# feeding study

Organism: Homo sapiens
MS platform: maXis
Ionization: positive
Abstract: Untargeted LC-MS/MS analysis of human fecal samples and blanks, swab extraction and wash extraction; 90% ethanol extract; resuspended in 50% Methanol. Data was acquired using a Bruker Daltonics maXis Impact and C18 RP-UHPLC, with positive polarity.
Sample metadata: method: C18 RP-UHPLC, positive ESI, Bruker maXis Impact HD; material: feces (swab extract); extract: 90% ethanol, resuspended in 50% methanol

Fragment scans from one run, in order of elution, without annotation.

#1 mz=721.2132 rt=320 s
73.031 (14%)
80.057 (13%)
87.047 (16%)
89.063 (65%)
102.071 (34%)
113.064 (4%)
117.095 (6%)
124.085 (35%)
131.075 (7%)
133.091 (100%)
134.094 (7%)
146.099 (19%)
155.104 (14%)
168.113 (6%)
175.102 (5%)
177.118 (41%)
178.122 (4%)
221.146 (8%)

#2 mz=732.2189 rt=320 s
73.031 (11%)
80.057 (11%)
87.047 (14%)
89.063 (56%)
102.071 (31%)
113.064 (4%)
117.095 (6%)
124.085 (36%)
131.075 (7%)
133.090 (100%)
134.094 (7%)
146.099 (20%)
155.104 (14%)
168.113 (7%)
175.102 (6%)
177.118 (44%)
199.132 (4%)
221.146 (9%)

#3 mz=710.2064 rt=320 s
73.031 (12%)
80.057 (15%)
87.047 (14%)
89.063 (58%)
102.071 (36%)
111.077 (3%)
113.064 (4%)
117.095 (6%)
124.085 (36%)
131.075 (7%)
133.090 (100%)
134.094 (5%)
146.099 (20%)
155.104 (13%)
168.113 (5%)
175.102 (5%)
177.118 (40%)
221.146 (8%)

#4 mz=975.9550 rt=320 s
80.058 (5%)
87.047 (12%)
89.063 (48%)
102.071 (19%)
113.064 (5%)
117.095 (8%)
124.085 (23%)
131.075 (10%)
133.090 (100%)
134.094 (7%)
146.099 (18%)
155.105 (14%)
168.113 (8%)
175.102 (9%)
177.118 (53%)
199.132 (7%)
221.146 (14%)
265.174 (5%)

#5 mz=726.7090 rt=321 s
73.031 (11%)
80.057 (12%)
87.047 (15%)
89.063 (66%)
102.071 (38%)
117.095 (7%)
124.085 (38%)
131.075 (7%)
133.090 (100%)
134.094 (5%)
144.082 (7%)
146.099 (19%)
155.105 (12%)
166.095 (5%)
168.113 (7%)
175.102 (4%)
177.118 (43%)
221.146 (9%)

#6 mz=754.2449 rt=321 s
73.032 (11%)
80.059 (11%)
87.048 (16%)
89.064 (59%)
102.073 (32%)
113.065 (5%)
117.097 (7%)
124.087 (36%)
131.077 (7%)
133.092 (100%)
134.096 (7%)
146.101 (19%)
155.107 (14%)
168.115 (6%)
175.105 (6%)
177.121 (43%)
199.135 (4%)
221.149 (9%)

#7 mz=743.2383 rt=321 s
73.032 (12%)
80.058 (13%)
87.048 (14%)
89.064 (60%)
102.073 (32%)
113.065 (4%)
117.097 (6%)
124.087 (37%)
131.076 (7%)
133.092 (100%)
134.096 (6%)
146.101 (21%)
155.107 (15%)
168.115 (7%)
175.105 (6%)
177.121 (42%)
199.135 (4%)
221.149 (8%)

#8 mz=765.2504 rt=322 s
73.032 (10%)
80.059 (10%)
87.049 (14%)
89.064 (54%)
102.073 (31%)
113.065 (4%)
117.097 (7%)
124.087 (36%)
131.077 (7%)
133.092 (100%)
134.096 (7%)
146.101 (21%)
155.107 (15%)
168.115 (7%)
175.105 (6%)
177.121 (44%)
199.135 (4%)
221.149 (9%)

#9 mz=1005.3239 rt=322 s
80.059 (5%)
87.049 (13%)
89.064 (46%)
102.073 (17%)
117.097 (8%)
124.087 (24%)
131.077 (10%)
133.092 (100%)
134.096 (7%)
146.101 (18%)
155.107 (14%)
168.115 (8%)
175.105 (9%)
177.121 (52%)
199.135 (7%)
219.134 (5%)
221.149 (15%)
265.178 (5%)

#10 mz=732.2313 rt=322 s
73.032 (11%)
80.058 (12%)
87.049 (16%)
89.064 (60%)
90.068 (4%)
102.072 (34%)
111.078 (4%)
117.097 (6%)
124.087 (37%)
131.077 (6%)
133.092 (100%)
134.096 (6%)
146.101 (19%)
155.106 (14%)
168.115 (6%)
175.105 (6%)
177.121 (42%)
221.149 (8%)

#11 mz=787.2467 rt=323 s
73.030 (10%)
80.057 (10%)
87.046 (15%)
89.062 (57%)
102.070 (30%)
113.063 (5%)
117.094 (7%)
124.084 (35%)
131.073 (8%)
133.089 (100%)
134.093 (7%)
146.097 (20%)
155.103 (14%)
168.111 (7%)
175.101 (6%)
177.117 (44%)
199.130 (4%)
221.144 (9%)

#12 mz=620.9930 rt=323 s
73.030 (20%)
80.057 (18%)
87.046 (16%)
89.062 (70%)
102.070 (42%)
111.076 (4%)
113.062 (4%)
117.094 (6%)
124.084 (40%)
131.073 (6%)
133.089 (100%)
134.092 (6%)
146.097 (17%)
155.103 (10%)
168.111 (4%)
175.101 (4%)
177.117 (34%)
221.144 (5%)

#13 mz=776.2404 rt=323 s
73.031 (9%)
80.057 (10%)
87.046 (14%)
89.062 (52%)
102.070 (33%)
113.062 (4%)
117.094 (6%)
124.084 (35%)
131.073 (7%)
133.089 (100%)
134.093 (6%)
146.097 (21%)
155.103 (15%)
168.111 (7%)
175.101 (6%)
177.116 (42%)
199.130 (4%)
221.144 (9%)

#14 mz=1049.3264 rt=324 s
87.046 (14%)
89.062 (45%)
102.070 (14%)
113.062 (5%)
117.094 (8%)
124.084 (23%)
131.074 (11%)
133.089 (100%)
134.093 (7%)
146.097 (17%)
155.103 (12%)
159.106 (5%)
168.111 (9%)
175.101 (11%)
177.117 (55%)
199.131 (8%)
221.144 (15%)
265.171 (6%)

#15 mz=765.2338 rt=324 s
73.030 (9%)
80.057 (12%)
87.046 (16%)
89.062 (54%)
102.070 (32%)
113.063 (4%)
117.094 (6%)
124.084 (37%)
131.074 (8%)
133.089 (100%)
134.093 (6%)
146.097 (18%)
155.103 (14%)
159.105 (4%)
168.111 (6%)
175.101 (6%)
177.116 (42%)
221.144 (7%)

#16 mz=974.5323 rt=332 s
73.024 (5%)
80.050 (6%)
87.039 (14%)
89.055 (49%)
102.062 (20%)
113.053 (6%)
117.084 (9%)
124.073 (27%)
131.062 (9%)
133.078 (100%)
134.081 (6%)
146.085 (20%)
155.090 (12%)
168.098 (10%)
175.087 (9%)
177.102 (52%)
199.114 (6%)
221.125 (14%)

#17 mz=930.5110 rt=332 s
80.050 (7%)
87.039 (16%)
89.055 (52%)
102.062 (25%)
117.084 (10%)
124.073 (28%)
131.063 (11%)
133.078 (100%)
134.082 (6%)
144.069 (6%)
146.085 (22%)
155.090 (14%)
159.092 (5%)
168.097 (12%)
175.086 (8%)
177.102 (52%)
178.106 (5%)
221.126 (13%)

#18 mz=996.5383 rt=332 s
87.039 (14%)
89.054 (48%)
102.061 (19%)
113.052 (6%)
117.083 (10%)
124.073 (26%)
131.062 (9%)
133.077 (100%)
134.081 (6%)
144.068 (6%)
146.084 (19%)
155.089 (12%)
166.079 (5%)
168.096 (9%)
175.085 (9%)
177.101 (52%)
199.113 (6%)
221.124 (14%)

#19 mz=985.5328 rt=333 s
87.039 (14%)
89.054 (51%)
102.061 (19%)
113.052 (6%)
117.084 (8%)
124.073 (29%)
131.062 (11%)
133.077 (100%)
134.081 (6%)
144.067 (7%)
146.084 (20%)
155.089 (11%)
166.080 (6%)
168.096 (11%)
175.085 (8%)
177.101 (50%)
199.113 (6%)
221.124 (13%)

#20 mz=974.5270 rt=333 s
80.049 (6%)
87.039 (16%)
89.054 (50%)
102.061 (20%)
113.053 (6%)
117.084 (8%)
124.073 (28%)
131.062 (10%)
133.077 (100%)
144.067 (8%)
146.084 (19%)
155.089 (13%)
166.079 (8%)
168.097 (9%)
175.085 (11%)
177.101 (54%)
199.112 (6%)
221.124 (14%)

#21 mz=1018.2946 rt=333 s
87.038 (14%)
89.054 (47%)
102.061 (18%)
117.083 (9%)
124.072 (25%)
131.062 (10%)
133.077 (100%)
134.081 (7%)
144.067 (7%)
146.084 (20%)
155.089 (14%)
166.079 (7%)
168.096 (10%)
175.085 (9%)
177.101 (51%)
199.113 (7%)
221.124 (15%)
265.147 (6%)

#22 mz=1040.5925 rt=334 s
87.041 (15%)
89.057 (49%)
102.064 (17%)
113.056 (6%)
117.087 (9%)
124.076 (21%)
131.066 (9%)
133.081 (100%)
134.084 (6%)
144.072 (9%)
146.089 (17%)
155.094 (9%)
166.085 (8%)
168.101 (9%)
175.090 (10%)
177.106 (52%)
221.131 (15%)
265.155 (5%)

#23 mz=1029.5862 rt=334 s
87.041 (15%)
89.057 (50%)
102.064 (17%)
117.087 (9%)
124.076 (24%)
131.065 (9%)
133.081 (100%)
134.084 (6%)
144.072 (9%)
146.089 (18%)
155.093 (9%)
166.085 (8%)
168.101 (10%)
175.090 (9%)
177.106 (52%)
188.096 (6%)
199.118 (6%)
221.131 (15%)

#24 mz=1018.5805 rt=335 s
87.041 (14%)
89.057 (45%)
102.064 (17%)
113.056 (6%)
117.087 (10%)
124.076 (21%)
131.066 (11%)
133.081 (100%)
144.072 (9%)
146.088 (19%)
155.093 (12%)
166.084 (10%)
168.101 (9%)
175.090 (8%)
177.106 (52%)
188.096 (7%)
199.119 (6%)
221.131 (15%)

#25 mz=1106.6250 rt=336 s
87.042 (14%)
89.057 (46%)
102.065 (12%)
113.056 (7%)
117.087 (10%)
124.077 (20%)
131.066 (11%)
133.082 (100%)
134.086 (7%)
144.073 (12%)
146.090 (14%)
155.094 (9%)
166.085 (12%)
168.102 (7%)
175.091 (11%)
177.107 (53%)
188.098 (9%)
221.132 (14%)

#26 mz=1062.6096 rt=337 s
87.041 (14%)
89.057 (51%)
102.064 (17%)
113.056 (7%)
117.088 (11%)
124.077 (20%)
131.067 (9%)
133.082 (100%)
134.085 (8%)
144.072 (16%)
146.090 (18%)
155.094 (10%)
166.084 (13%)
175.091 (10%)
177.107 (61%)
188.097 (8%)
210.110 (8%)
221.132 (19%)

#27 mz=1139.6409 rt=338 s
87.041 (13%)
89.057 (46%)
102.064 (13%)
117.087 (11%)
124.076 (17%)
131.066 (11%)
133.081 (100%)
134.084 (7%)
144.071 (14%)
146.089 (12%)
155.093 (12%)
166.084 (13%)
168.101 (8%)
175.089 (9%)
177.106 (55%)
188.097 (11%)
210.109 (6%)
221.130 (19%)

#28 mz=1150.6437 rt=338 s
87.041 (14%)
89.057 (44%)
102.064 (8%)
113.056 (8%)
117.087 (10%)
124.076 (15%)
131.065 (9%)
133.081 (100%)
144.072 (16%)
146.088 (13%)
155.093 (7%)
166.084 (19%)
168.100 (7%)
175.089 (10%)
177.106 (52%)
188.097 (12%)
221.130 (16%)
232.121 (7%)

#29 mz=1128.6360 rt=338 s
87.041 (15%)
89.056 (48%)
102.064 (12%)
117.086 (10%)
124.076 (16%)
131.066 (8%)
133.081 (100%)
134.084 (7%)
144.072 (15%)
146.088 (12%)
155.094 (8%)
166.084 (15%)
175.089 (11%)
177.106 (59%)
188.096 (12%)
199.118 (8%)
221.130 (18%)
265.155 (7%)

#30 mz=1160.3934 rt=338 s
87.041 (10%)
89.056 (46%)
102.064 (11%)
117.087 (10%)
124.076 (13%)
131.065 (10%)
133.081 (100%)
144.071 (14%)
146.088 (13%)
155.093 (7%)
157.079 (6%)
159.096 (8%)
166.083 (16%)
175.090 (10%)
177.106 (55%)
188.096 (11%)
210.109 (7%)
221.129 (14%)

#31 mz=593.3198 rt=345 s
89.058 (5%)
124.074 (8%)
133.083 (5%)
177.108 (2%)
180.098 (100%)
181.101 (11%)
303.163 (53%)
304.167 (10%)
343.158 (12%)
344.164 (10%)
345.168 (2%)
468.239 (9%)
469.242 (3%)

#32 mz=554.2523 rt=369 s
121.102 (4%)
135.118 (5%)
149.097 (4%)
161.134 (4%)
175.150 (5%)
177.166 (4%)
189.166 (12%)
217.161 (8%)
235.172 (7%)
263.167 (7%)
317.215 (13%)
407.336 (5%)
453.341 (14%)
454.344 (6%)
471.353 (9%)
472.355 (4%)
551.309 (100%)
552.312 (53%)

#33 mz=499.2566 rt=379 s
121.062 (51%)
123.043 (100%)
123.082 (60%)
135.081 (29%)
137.058 (81%)
139.007 (35%)
139.076 (35%)
179.106 (68%)
181.085 (68%)
193.084 (41%)
197.078 (30%)
209.080 (62%)
223.098 (35%)
237.115 (76%)
251.128 (43%)
253.108 (45%)
253.144 (31%)
293.141 (34%)

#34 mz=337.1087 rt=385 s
97.066 (3%)
109.103 (3%)
123.045 (4%)
123.083 (12%)
135.080 (3%)
137.065 (3%)
145.102 (3%)
154.935 (3%)
157.020 (4%)
181.084 (6%)
209.078 (4%)
277.141 (4%)
279.116 (3%)
279.159 (3%)
335.154 (3%)
335.188 (7%)
335.224 (5%)
337.109 (100%)

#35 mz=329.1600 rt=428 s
95.085 (48%)
97.064 (62%)
109.103 (52%)
111.044 (47%)
111.081 (43%)
121.105 (89%)
123.079 (100%)
134.106 (47%)
137.097 (53%)
139.076 (73%)
179.106 (45%)
181.084 (49%)
183.065 (66%)
195.099 (44%)
197.079 (74%)
312.330 (86%)
327.250 (50%)
329.162 (44%)

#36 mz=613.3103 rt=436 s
123.043 (51%)
137.058 (30%)
179.069 (17%)
181.086 (20%)
197.080 (28%)
202.087 (59%)
209.081 (16%)
221.116 (15%)
223.096 (16%)
235.133 (19%)
237.110 (19%)
253.108 (23%)
295.153 (26%)
313.157 (100%)
325.156 (59%)
341.161 (17%)
611.332 (18%)
613.318 (17%)

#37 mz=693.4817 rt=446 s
123.043 (8%)
137.058 (7%)
157.019 (4%)
169.087 (3%)
181.085 (4%)
183.064 (4%)
195.101 (3%)
197.079 (5%)
209.080 (5%)
211.096 (3%)
255.124 (4%)
281.139 (3%)
329.158 (4%)
381.192 (3%)
385.191 (3%)
387.203 (3%)
691.352 (5%)
693.482 (100%)

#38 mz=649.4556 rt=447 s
123.042 (8%)
137.057 (4%)
181.085 (4%)
195.104 (2%)
197.082 (2%)
209.080 (5%)
223.098 (3%)
237.114 (4%)
253.141 (3%)
255.126 (4%)
293.139 (4%)
329.160 (4%)
341.161 (3%)
351.148 (3%)
351.182 (3%)
403.195 (3%)
647.363 (3%)
649.457 (100%)

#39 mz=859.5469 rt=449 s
123.042 (4%)
123.083 (4%)
177.092 (2%)
181.085 (2%)
194.095 (2%)
197.080 (3%)
209.083 (3%)
221.119 (3%)
223.097 (2%)
237.114 (3%)
253.106 (2%)
253.143 (2%)
255.127 (2%)
293.144 (2%)
369.193 (2%)
397.196 (2%)
459.222 (2%)
859.547 (100%)

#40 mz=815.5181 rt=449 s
123.043 (5%)
123.080 (2%)
137.058 (3%)
181.085 (2%)
195.100 (3%)
197.079 (2%)
209.080 (3%)
211.094 (2%)
223.096 (2%)
237.111 (2%)
253.106 (4%)
269.137 (2%)
311.149 (3%)
323.147 (2%)
397.187 (2%)
459.223 (2%)
813.420 (3%)
815.519 (100%)

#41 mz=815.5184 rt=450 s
97.065 (2%)
123.042 (5%)
137.059 (2%)
164.082 (2%)
179.069 (2%)
181.085 (2%)
193.088 (2%)
195.101 (2%)
197.081 (2%)
209.081 (3%)
211.095 (2%)
235.132 (2%)
251.128 (2%)
253.110 (2%)
255.123 (2%)
267.123 (1%)
383.170 (2%)
815.520 (100%)

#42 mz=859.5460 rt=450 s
123.043 (10%)
123.080 (4%)
137.058 (4%)
179.105 (3%)
181.086 (7%)
193.082 (4%)
195.067 (4%)
197.081 (3%)
209.079 (9%)
211.099 (3%)
223.095 (4%)
235.132 (4%)
237.112 (5%)
251.129 (4%)
255.121 (5%)
329.165 (3%)
385.185 (4%)
859.545 (100%)

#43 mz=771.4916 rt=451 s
123.043 (5%)
133.086 (3%)
137.059 (4%)
163.074 (2%)
169.090 (3%)
179.070 (4%)
181.087 (3%)
195.100 (5%)
197.079 (4%)
209.079 (6%)
211.097 (5%)
221.116 (3%)
223.096 (3%)
237.112 (3%)
251.126 (3%)
283.120 (3%)
387.201 (4%)
771.494 (100%)

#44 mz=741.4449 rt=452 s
123.042 (4%)
123.081 (3%)
137.059 (3%)
179.070 (2%)
179.106 (2%)
181.086 (3%)
195.102 (2%)
197.080 (4%)
209.081 (5%)
237.115 (5%)
295.154 (2%)
311.154 (2%)
329.161 (2%)
369.190 (2%)
383.173 (2%)
737.510 (2%)
738.516 (4%)
741.445 (100%)

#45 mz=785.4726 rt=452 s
123.043 (11%)
137.058 (7%)
139.075 (5%)
181.088 (8%)
193.084 (9%)
195.103 (6%)
197.080 (11%)
209.079 (7%)
235.133 (9%)
237.111 (14%)
251.127 (7%)
255.126 (10%)
267.122 (12%)
311.151 (9%)
323.149 (6%)
395.210 (5%)
403.196 (7%)
785.473 (100%)

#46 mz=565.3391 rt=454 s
123.043 (5%)
123.082 (4%)
137.061 (2%)
163.073 (2%)
165.093 (2%)
193.084 (2%)
209.080 (2%)
237.112 (2%)
267.125 (3%)
283.110 (2%)
293.139 (3%)
295.119 (2%)
295.152 (2%)
323.145 (3%)
507.333 (6%)
562.406 (8%)
563.362 (18%)
565.340 (100%)

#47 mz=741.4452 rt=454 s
97.065 (6%)
123.042 (22%)
137.057 (7%)
177.092 (7%)
179.069 (6%)
181.085 (6%)
183.064 (6%)
197.084 (5%)
209.079 (11%)
237.113 (13%)
255.124 (8%)
311.148 (6%)
351.186 (5%)
369.191 (6%)
385.182 (7%)
738.511 (9%)
739.369 (7%)
741.445 (100%)

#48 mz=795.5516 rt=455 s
97.067 (3%)
123.043 (4%)
123.081 (2%)
137.057 (4%)
193.086 (2%)
195.102 (2%)
197.080 (2%)
209.080 (2%)
223.096 (2%)
235.133 (2%)
255.125 (2%)
267.122 (2%)
269.137 (2%)
295.155 (2%)
385.188 (2%)
415.201 (2%)
793.440 (2%)
795.551 (100%)

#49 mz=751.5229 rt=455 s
123.043 (5%)
123.082 (2%)
137.058 (2%)
153.053 (1%)
181.084 (1%)
195.100 (2%)
197.078 (4%)
209.080 (3%)
211.095 (3%)
223.096 (2%)
237.111 (2%)
255.123 (2%)
279.123 (2%)
329.159 (2%)
369.193 (1%)
415.203 (2%)
749.427 (1%)
751.524 (100%)

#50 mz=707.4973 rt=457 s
123.042 (2%)
137.056 (2%)
181.084 (1%)
193.086 (1%)
195.100 (1%)
197.079 (2%)
209.080 (1%)
211.098 (1%)
235.131 (1%)
237.112 (1%)
239.127 (1%)
253.106 (1%)
255.122 (1%)
323.150 (1%)
329.161 (1%)
403.194 (2%)
705.371 (2%)
707.497 (100%)

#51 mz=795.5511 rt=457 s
123.042 (3%)
123.082 (2%)
133.086 (2%)
137.058 (1%)
181.084 (2%)
193.087 (1%)
195.102 (1%)
197.081 (2%)
209.079 (2%)
223.096 (1%)
237.114 (1%)
239.091 (1%)
253.104 (2%)
255.122 (2%)
269.143 (1%)
415.195 (1%)
793.424 (1%)
795.552 (100%)

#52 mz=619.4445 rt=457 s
137.058 (2%)
197.081 (2%)
289.949 (2%)
329.159 (2%)
331.957 (3%)
351.962 (2%)
353.959 (1%)
393.973 (6%)
413.980 (4%)
415.978 (4%)
455.991 (5%)
457.985 (2%)
475.998 (5%)
477.994 (11%)
540.010 (27%)
541.015 (2%)
558.022 (9%)
619.444 (100%)

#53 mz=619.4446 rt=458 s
123.042 (1%)
125.993 (2%)
209.079 (1%)
255.122 (1%)
289.946 (1%)
329.160 (1%)
331.957 (2%)
351.964 (1%)
393.976 (3%)
413.980 (2%)
415.977 (3%)
455.992 (4%)
476.001 (3%)
477.993 (7%)
540.011 (20%)
541.013 (2%)
558.022 (6%)
619.444 (100%)

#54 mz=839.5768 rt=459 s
123.042 (2%)
123.081 (2%)
137.058 (3%)
181.086 (2%)
195.101 (3%)
197.083 (2%)
211.095 (2%)
237.111 (2%)
279.124 (1%)
295.151 (2%)
329.157 (1%)
403.199 (2%)
419.201 (2%)
437.225 (1%)
837.443 (1%)
837.510 (1%)
837.586 (1%)
839.577 (100%)

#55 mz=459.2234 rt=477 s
95.087 (7%)
97.067 (11%)
121.104 (8%)
123.043 (22%)
123.081 (13%)
123.119 (7%)
137.059 (12%)
138.066 (9%)
139.078 (7%)
165.090 (9%)
181.085 (9%)
183.064 (9%)
193.085 (7%)
195.097 (7%)
237.110 (10%)
255.122 (21%)
269.139 (9%)
457.355 (100%)

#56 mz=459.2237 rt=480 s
97.065 (10%)
115.075 (6%)
123.043 (35%)
123.082 (13%)
137.058 (10%)
137.099 (10%)
165.093 (8%)
179.069 (7%)
181.085 (11%)
183.066 (10%)
193.087 (9%)
195.102 (6%)
197.080 (11%)
237.112 (9%)
239.127 (6%)
255.125 (15%)
269.135 (11%)
457.353 (100%)

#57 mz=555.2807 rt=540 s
123.042 (100%)
123.082 (46%)
137.058 (52%)
181.086 (52%)
183.063 (32%)
193.085 (31%)
195.100 (38%)
197.078 (34%)
209.080 (25%)
237.112 (34%)
251.126 (30%)
253.143 (30%)
255.120 (32%)
267.121 (24%)
295.114 (32%)
295.152 (41%)
311.149 (41%)
552.637 (25%)

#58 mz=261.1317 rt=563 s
95.084 (6%)
101.061 (6%)
109.065 (5%)
119.088 (7%)
121.101 (6%)
123.083 (13%)
125.095 (5%)
143.083 (6%)
224.133 (6%)
259.117 (14%)
261.132 (100%)

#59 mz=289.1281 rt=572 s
95.085 (12%)
97.065 (11%)
101.060 (8%)
109.103 (5%)
111.081 (5%)
123.044 (7%)
124.085 (5%)
137.097 (9%)
167.109 (5%)
287.113 (10%)
289.127 (100%)

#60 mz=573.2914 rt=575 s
123.042 (100%)
123.081 (42%)
137.058 (80%)
139.074 (30%)
181.085 (77%)
183.063 (31%)
193.084 (30%)
195.101 (41%)
197.078 (48%)
209.080 (32%)
237.110 (55%)
255.122 (77%)
267.121 (45%)
295.154 (30%)
313.163 (28%)
329.160 (75%)
571.308 (33%)
571.463 (40%)

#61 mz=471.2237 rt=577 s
97.064 (28%)
121.064 (27%)
123.042 (57%)
123.080 (47%)
139.074 (27%)
181.086 (46%)
193.084 (25%)
197.079 (32%)
209.080 (100%)
223.095 (47%)
237.111 (26%)
251.093 (25%)
255.122 (46%)
267.121 (36%)
305.133 (39%)
361.192 (51%)
417.256 (30%)
469.243 (27%)

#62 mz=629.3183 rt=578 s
97.065 (29%)
123.042 (73%)
123.081 (42%)
137.058 (57%)
181.084 (73%)
195.102 (41%)
197.080 (45%)
209.079 (55%)
237.110 (46%)
253.107 (33%)
255.120 (47%)
267.121 (29%)
311.145 (42%)
313.163 (29%)
325.161 (32%)
329.159 (100%)
341.158 (34%)
627.338 (30%)

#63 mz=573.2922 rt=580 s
123.042 (100%)
137.057 (47%)
179.067 (35%)
181.085 (74%)
183.064 (40%)
195.099 (64%)
197.081 (41%)
209.080 (39%)
211.096 (43%)
237.111 (47%)
255.123 (80%)
267.122 (49%)
311.148 (31%)
313.164 (46%)
329.162 (86%)
571.314 (34%)
571.474 (92%)
573.294 (31%)

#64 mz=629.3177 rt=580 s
123.042 (100%)
123.081 (26%)
137.058 (51%)
181.084 (61%)
195.099 (71%)
197.079 (71%)
209.081 (59%)
211.095 (30%)
235.132 (26%)
237.111 (47%)
255.122 (51%)
295.153 (35%)
311.149 (42%)
325.165 (44%)
329.160 (86%)
341.159 (38%)
369.187 (28%)
627.497 (36%)

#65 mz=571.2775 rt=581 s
123.042 (100%)
123.081 (31%)
137.057 (55%)
177.089 (39%)
181.085 (56%)
183.064 (31%)
193.084 (40%)
197.079 (62%)
209.079 (61%)
237.111 (43%)
255.122 (52%)
267.121 (34%)
295.153 (32%)
309.167 (32%)
313.165 (39%)
323.144 (31%)
329.161 (69%)
569.299 (34%)

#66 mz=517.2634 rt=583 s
97.066 (17%)
123.041 (77%)
123.080 (16%)
137.059 (23%)
169.089 (15%)
179.068 (17%)
181.084 (45%)
193.085 (18%)
195.100 (23%)
197.077 (30%)
209.078 (25%)
223.095 (17%)
237.112 (24%)
255.122 (49%)
269.136 (24%)
515.276 (15%)
515.446 (100%)
517.271 (31%)

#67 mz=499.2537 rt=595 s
123.042 (100%)
123.081 (46%)
181.084 (78%)
183.064 (26%)
193.085 (26%)
195.099 (46%)
197.080 (55%)
209.080 (38%)
223.095 (32%)
235.132 (36%)
237.111 (57%)
251.127 (40%)
253.107 (29%)
253.143 (30%)
255.121 (43%)
295.152 (46%)
309.168 (30%)
497.280 (30%)

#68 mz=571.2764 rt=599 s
123.042 (100%)
123.081 (31%)
137.058 (55%)
179.069 (31%)
181.085 (65%)
195.099 (73%)
197.079 (53%)
209.078 (57%)
237.110 (54%)
251.128 (48%)
253.107 (40%)
253.143 (30%)
255.121 (39%)
267.121 (49%)
295.152 (36%)
313.163 (64%)
329.159 (82%)
569.293 (33%)

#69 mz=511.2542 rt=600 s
121.064 (27%)
123.042 (100%)
123.080 (51%)
137.059 (58%)
137.097 (31%)
137.133 (25%)
163.074 (29%)
181.086 (33%)
195.100 (46%)
207.101 (29%)
209.080 (62%)
237.110 (42%)
251.127 (25%)
256.264 (29%)
267.121 (62%)
281.138 (26%)
295.153 (25%)
511.250 (29%)

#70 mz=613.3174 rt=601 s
123.042 (100%)
123.080 (43%)
137.058 (53%)
177.090 (29%)
181.084 (76%)
195.100 (38%)
197.079 (44%)
209.079 (43%)
237.111 (61%)
239.126 (34%)
255.121 (44%)
267.122 (31%)
295.154 (44%)
307.152 (29%)
311.150 (69%)
313.163 (32%)
329.157 (78%)
341.160 (50%)

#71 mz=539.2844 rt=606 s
95.085 (32%)
121.100 (33%)
123.042 (82%)
123.080 (58%)
137.059 (36%)
179.106 (30%)
181.084 (68%)
193.085 (53%)
195.099 (47%)
209.079 (46%)
223.094 (32%)
235.132 (36%)
237.109 (45%)
251.127 (43%)
282.281 (100%)
295.115 (37%)
295.157 (60%)
539.285 (38%)

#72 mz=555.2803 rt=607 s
95.085 (36%)
97.066 (35%)
123.042 (89%)
123.080 (41%)
181.085 (100%)
195.100 (68%)
197.080 (41%)
209.080 (70%)
235.133 (38%)
237.110 (75%)
251.127 (59%)
267.124 (45%)
295.118 (45%)
295.154 (54%)
309.132 (35%)
309.170 (40%)
552.643 (91%)
553.291 (48%)

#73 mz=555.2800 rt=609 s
123.043 (100%)
123.081 (72%)
137.059 (39%)
181.084 (67%)
193.085 (34%)
195.099 (59%)
197.080 (33%)
209.080 (55%)
211.093 (32%)
223.097 (34%)
237.111 (51%)
251.126 (47%)
255.120 (44%)
267.120 (32%)
295.118 (47%)
295.154 (51%)
311.149 (35%)
552.638 (84%)

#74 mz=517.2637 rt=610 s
97.066 (25%)
123.042 (80%)
123.081 (27%)
137.059 (31%)
139.075 (24%)
179.069 (21%)
179.107 (18%)
181.083 (58%)
183.063 (27%)
195.100 (29%)
197.079 (26%)
209.080 (32%)
237.111 (22%)
255.122 (40%)
459.418 (19%)
515.362 (19%)
515.446 (100%)
517.268 (29%)
